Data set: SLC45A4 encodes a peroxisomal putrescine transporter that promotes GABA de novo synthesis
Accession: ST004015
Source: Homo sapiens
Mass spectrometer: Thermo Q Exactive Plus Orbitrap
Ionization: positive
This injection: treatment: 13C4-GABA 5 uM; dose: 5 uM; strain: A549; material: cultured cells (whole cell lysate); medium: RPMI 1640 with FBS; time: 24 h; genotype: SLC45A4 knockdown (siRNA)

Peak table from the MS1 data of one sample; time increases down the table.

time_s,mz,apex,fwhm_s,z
461,356.982,3.4e4,23,-
461,247.004,1.1e5,12,-
461,224.979,4.8e4,15,-
462,136.078,2.4e5,2,-
462,265.955,4.8e4,12,-
462,338.967,4.0e4,10,-
462,279.919,3.4e4,12,-
463,286.942,3.5e4,14,-
463,280.953,3.4e4,20,-
464,229.154,3.1e4,9,-
465,86.060,2.5e5,2,-
465,280.068,1.0e5,7,-
465,337.983,2.9e4,3,-
466,258.074,1.1e5,29,-
466,195.624,1.2e5,21,-
466,283.043,6.3e4,4,-
466,226.049,3.5e4,14,-
466,340.077,3.4e4,5,-
466,342.238,3.1e4,11,-
466,225.196,3.1e4,41,-
466,356.054,1.2e5,6,-
466,220.047,4.6e4,10,-
466,174.103,4.4e4,11,-
466,267.026,3.9e4,6,-
466,155.118,3.1e4,39,-
467,332.149,1.8e5,510,-
467,89.076,1.6e5,2,-
467,196.619,5.7e4,22,-
467,292.284,4.2e4,299,-
467,325.143,3.3e4,46,-
467,360.099,4.5e4,16,-
467,191.040,1.6e5,19,-
467,154.041,5.3e4,2,-
467,273.045,5.2e4,26,-
467,399.250,5.0e4,102,-
468,274.051,2.4e5,33,1
468,366.117,1.1e5,15,-
468,333.152,4.6e4,84,-
468,286.248,4.4e4,87,-
468,89.076,2.7e5,2,-
468,381.253,5.8e4,88,-
468,228.159,2.9e4,39,-
469,406.131,1.0e5,12,-
469,152.107,9.1e4,374,-
469,388.341,5.2e4,86,-
469,251.063,4.0e4,19,-
469,457.167,3.9e4,4,-
469,293.195,3.8e4,126,-
469,197.068,3.1e4,5,-
469,180.159,3.1e4,43,-
469,185.032,2.4e5,14,-
469,362.225,1.1e5,108,-
469,170.062,8.8e4,12,-
469,148.073,6.9e4,13,-
469,338.117,6.2e4,13,-
469,449.127,5.7e4,14,-
469,540.188,4.5e4,10,-
469,137.076,4.0e4,15,-
469,346.146,3.8e4,13,-
469,350.141,3.7e4,15,-
469,278.131,3.6e4,75,-
469,274.101,6.7e4,20,-
469,335.181,5.3e4,90,-
469,533.209,4.9e4,7,-
469,464.284,4.0e4,7,-
469,301.212,3.6e4,82,-
469,324.274,3.5e4,87,-
469,534.715,3.1e4,4,-
470,344.135,1.7e5,14,-
470,152.098,1.7e5,15,-
470,174.071,1.5e5,13,-
470,548.218,1.1e5,10,-
470,105.068,7.3e4,11,-
470,547.211,5.9e4,9,-
470,171.076,5.3e4,13,-
470,629.234,4.3e4,8,-
470,251.047,3.8e4,28,-
470,628.730,3.4e4,7,-
470,306.263,3.3e4,42,-
470,196.118,2.9e4,39,-
470,197.059,2.3e5,21,-
470,101.071,2.3e5,19,-
470,214.039,1.4e5,19,-
470,541.194,1.4e5,11,-
470,533.712,7.8e4,8,2
470,544.706,6.2e4,8,-
470,159.063,3.4e4,7,-
470,327.165,3.4e4,8,-
470,322.152,1.5e5,9,-
470,135.081,1.4e5,15,-
470,211.148,8.9e4,15,-
470,307.196,8.0e4,7,-
470,154.162,6.5e4,4,-
470,205.129,5.9e4,13,-
470,530.200,4.9e4,9,-
470,235.154,4.8e4,88,-
470,181.133,4.4e4,2,-
470,527.193,4.0e4,4,-
470,519.712,4.0e4,6,-
470,157.109,4.0e4,8,-
470,473.066,3.9e4,12,-
470,252.144,3.8e4,51,-
471,213.204,1.4e5,7,-
471,138.082,1.3e5,13,-
471,372.135,1.1e5,14,-
471,401.206,9.8e4,104,-
471,168.656,9.2e4,14,-
471,525.230,5.1e4,7,-
471,457.671,3.9e4,11,-
471,526.221,3.8e4,3,-
471,109.081,3.6e4,9,-
471,193.049,3.5e4,13,-
471,380.254,3.5e4,2,-
471,350.153,1.9e5,10,-
471,351.147,1.2e5,16,-
471,155.100,1.1e5,2,-
471,497.231,1.1e5,10,-
471,478.323,9.9e4,19,-
471,717.277,7.5e4,8,-
471,545.209,7.4e4,6,-
471,491.212,7.1e4,10,-
471,156.108,6.0e4,6,-
471,310.222,5.9e4,83,-
471,716.269,5.8e4,8,-
471,128.071,4.9e4,23,-
471,373.175,4.3e4,106,-
471,454.662,3.5e4,3,-
471,109.100,3.4e4,8,-
471,444.379,1.5e5,106,1
471,541.697,9.4e4,7,-
471,530.704,8.3e4,8,2
471,538.185,5.7e4,8,-
471,451.085,5.1e4,12,-
471,710.251,4.9e4,9,-
471,522.721,4.5e4,6,-
471,224.128,4.2e4,113,-
471,296.242,3.9e4,35,-
471,342.238,3.8e4,15,-
471,182.009,3.6e4,44,-
471,481.253,3.4e4,6,-
471,632.243,3.2e4,2,-
471,296.206,3.1e4,47,-
471,295.112,3.1e4,5,-
471,328.171,2.6e5,9,-
471,526.236,8.3e4,9,-
471,482.259,8.2e4,10,-
471,151.048,7.5e4,11,-
471,73.048,6.7e4,8,-
471,504.241,6.2e4,9,-
471,80.050,5.4e4,17,-
471,306.190,3.4e4,8,-
471,701.298,3.0e4,8,-
472,542.201,2.0e5,12,-
472,236.092,1.3e5,23,-
472,157.054,8.4e4,13,-
472,240.180,8.0e4,142,-
472,468.298,4.2e4,4,-
472,110.088,3.6e4,8,-
472,178.088,1.3e5,13,-
472,157.067,1.1e5,13,-
472,513.194,7.3e4,10,-
472,711.257,3.8e4,9,-
472,454.158,3.8e4,4,-
472,621.245,3.3e4,3,-
472,238.201,1.2e5,144,-
472,154.645,7.2e4,13,-
472,174.080,5.0e4,11,-
472,538.688,4.4e4,8,-
472,180.159,3.2e4,71,-
472,169.133,3.0e4,63,-
473,519.213,1.3e5,10,-
473,543.203,4.5e4,10,-
473,328.159,4.5e4,15,-
473,106.078,4.1e4,8,-
473,523.223,4.1e4,8,-
473,265.149,4.0e4,9,-
473,105.062,4.0e4,8,-
473,98.072,3.9e4,378,-
473,374.145,3.0e4,12,-
473,92.037,8.4e4,109,-
473,535.176,7.1e4,10,1
473,232.079,4.2e4,18,-
473,446.675,3.1e4,3,-
473,498.237,2.5e5,9,1
473,520.220,2.2e5,11,1
473,464.307,7.3e4,15,-
473,124.076,5.9e4,113,-
473,539.190,3.2e4,5,-
473,352.149,3.0e4,4,-
473,197.068,3.0e4,4,-
474,329.165,1.0e5,14,-
474,288.289,9.2e4,354,-
474,91.077,7.2e4,14,-
474,174.047,7.2e4,14,-
474,164.078,5.2e4,117,-
474,149.080,5.1e4,16,-
474,159.076,5.0e4,15,-
474,526.221,4.2e4,2,-
474,352.305,4.0e4,81,-
474,368.264,3.7e4,6,-
